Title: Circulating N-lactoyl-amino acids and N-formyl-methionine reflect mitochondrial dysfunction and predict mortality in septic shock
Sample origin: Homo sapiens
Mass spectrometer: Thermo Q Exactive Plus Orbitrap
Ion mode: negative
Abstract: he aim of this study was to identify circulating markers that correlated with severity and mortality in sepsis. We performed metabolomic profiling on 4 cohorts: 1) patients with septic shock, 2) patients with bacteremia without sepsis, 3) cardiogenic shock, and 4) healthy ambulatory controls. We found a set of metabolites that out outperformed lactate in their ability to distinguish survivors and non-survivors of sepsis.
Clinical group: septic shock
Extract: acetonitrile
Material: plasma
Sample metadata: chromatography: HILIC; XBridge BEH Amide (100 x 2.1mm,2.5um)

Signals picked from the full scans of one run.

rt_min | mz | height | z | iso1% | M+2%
14.33 | 227.005 | 7.0e5 | 1 | 4 | -
14.33 | 292.946 | 2.9e5 | - | - | -
14.33 | 244.961 | 1.5e5 | - | - | -
14.33 | 122.025 | 8.0e4 | - | - | -
14.33 | 172.950 | 5.2e4 | - | - | -
14.33 | 214.969 | 3.7e4 | - | - | -
14.35 | 228.005 | 6.9e4 | - | - | -
14.35 | 252.979 | 5.7e4 | - | - | -
14.37 | 233.978 | 1.1e5 | 1 | 24 | -
14.37 | 391.289 | 8.6e4 | 1 | 24 | -
14.37 | 172.964 | 4.3e4 | - | - | -
14.40 | 173.962 | 2.9e4 | - | - | -
14.40 | 167.987 | 2.8e4 | - | - | -
14.42 | 229.002 | 4.4e4 | - | - | -
14.44 | 167.983 | 1.1e5 | - | - | -
14.44 | 350.861 | 5.4e4 | - | - | -
14.46 | 233.924 | 1.5e5 | - | - | -
14.46 | 286.974 | 4.6e4 | - | - | -
14.46 | 328.985 | 4.3e4 | - | - | -
14.46 | 302.948 | 2.9e4 | - | - | -
14.48 | 257.016 | 9.1e4 | - | - | -
14.48 | 329.031 | 7.1e4 | - | - | -
14.50 | 246.981 | 1.6e5 | - | - | -
14.50 | 262.955 | 7.4e4 | - | - | -
14.50 | 164.012 | 4.4e4 | - | - | -
14.50 | 189.090 | 3.4e4 | - | - | -
14.53 | 181.010 | 3.9e5 | 1 | 6 | -
14.53 | 122.025 | 7.0e4 | - | - | -
14.55 | 196.984 | 3.9e4 | - | - | -
14.55 | 330.990 | 3.5e4 | - | - | -
14.57 | 358.947 | 3.7e4 | - | - | -
14.57 | 351.013 | 3.5e4 | - | - | -
14.57 | 268.998 | 3.2e4 | - | - | -
14.59 | 336.964 | 7.5e4 | - | - | -
14.68 | 311.902 | 1.0e5 | - | - | -
14.68 | 184.995 | 5.5e4 | - | - | -
14.68 | 178.984 | 4.7e4 | - | - | -
14.68 | 136.936 | 4.1e4 | - | - | -
14.70 | 173.958 | 9.4e5 | - | - | -
14.70 | 174.955 | 6.3e5 | - | - | -
14.70 | 248.987 | 1.0e5 | - | - | -
14.70 | 313.053 | 9.8e4 | - | - | -
14.70 | 291.084 | 9.5e4 | - | - | -
14.70 | 190.036 | 4.1e4 | - | - | -
14.72 | 119.017 | 8.6e5 | - | - | -
14.72 | 334.939 | 8.3e4 | 1 | 22 | -
14.72 | 374.328 | 7.7e4 | - | - | -
14.72 | 312.899 | 7.1e4 | - | - | -
14.72 | 294.889 | 4.7e4 | - | - | -
14.74 | 293.891 | 7.0e4 | - | - | -
14.74 | 172.952 | 5.7e4 | - | - | -
14.74 | 376.307 | 2.8e4 | - | - | -
14.76 | 315.042 | 9.4e5 | 1 | 11 | 2
14.76 | 310.902 | 4.9e5 | - | - | -
14.76 | 256.962 | 1.8e5 | - | - | -
14.76 | 370.869 | 1.0e5 | - | - | -
14.76 | 234.922 | 9.4e4 | - | - | -
14.76 | 348.935 | 7.8e4 | - | - | -
14.76 | 172.966 | 5.5e4 | - | - | -
14.76 | 396.866 | 5.4e4 | - | - | -
14.76 | 414.876 | 4.8e4 | - | - | -
14.76 | 274.881 | 4.4e4 | - | - | -
14.79 | 292.892 | 3.4e5 | - | - | -
14.79 | 286.912 | 3.0e5 | - | - | -
14.79 | 288.909 | 1.3e5 | - | - | -
14.79 | 287.912 | 4.5e4 | - | - | -
14.79 | 162.893 | 3.3e4 | - | - | -
14.79 | 381.978 | 3.2e4 | - | - | -
14.81 | 254.961 | 3.7e5 | - | - | -
14.81 | 238.870 | 1.0e5 | - | - | -
14.81 | 276.943 | 6.3e4 | - | - | -
14.81 | 417.906 | 4.9e4 | - | - | -
14.81 | 236.871 | 4.8e4 | - | - | -
14.81 | 360.935 | 4.8e4 | - | - | -
14.81 | 242.873 | 4.8e4 | - | - | -
14.81 | 145.062 | 4.7e4 | - | - | -
14.81 | 474.843 | 4.3e4 | - | - | -
14.81 | 167.021 | 4.1e4 | - | - | -
14.83 | 197.994 | 1.3e5 | - | - | -
14.83 | 240.871 | 1.2e5 | - | - | -
14.83 | 237.871 | 8.4e4 | - | - | -
14.83 | 156.944 | 8.3e4 | - | - | -
14.83 | 239.872 | 6.3e4 | - | - | -
14.83 | 316.981 | 3.7e4 | - | - | -
14.83 | 374.895 | 3.3e4 | - | - | -
14.83 | 318.848 | 3.2e4 | - | - | -
14.83 | 257.961 | 3.2e4 | - | - | -
14.83 | 338.964 | 3.1e4 | - | - | -
14.85 | 155.947 | 1.2e5 | - | - | -
14.85 | 234.872 | 7.8e4 | - | - | -
14.87 | 175.954 | 3.4e4 | - | - | -
14.89 | 270.935 | 4.9e4 | - | - | -
14.92 | 418.902 | 1.4e5 | 1 | 28 | 17
14.98 | 270.969 | 2.7e4 | - | - | -
15.02 | 313.931 | 8.8e4 | - | - | -
15.02 | 270.943 | 5.2e4 | - | - | -
15.02 | 255.960 | 3.4e4 | - | - | -
15.02 | 236.971 | 2.7e4 | - | - | -
15.07 | 440.885 | 4.3e4 | - | - | -
15.15 | 116.934 | 9.7e4 | - | - | -
15.37 | 74.025 | 6.6e4 | - | - | -
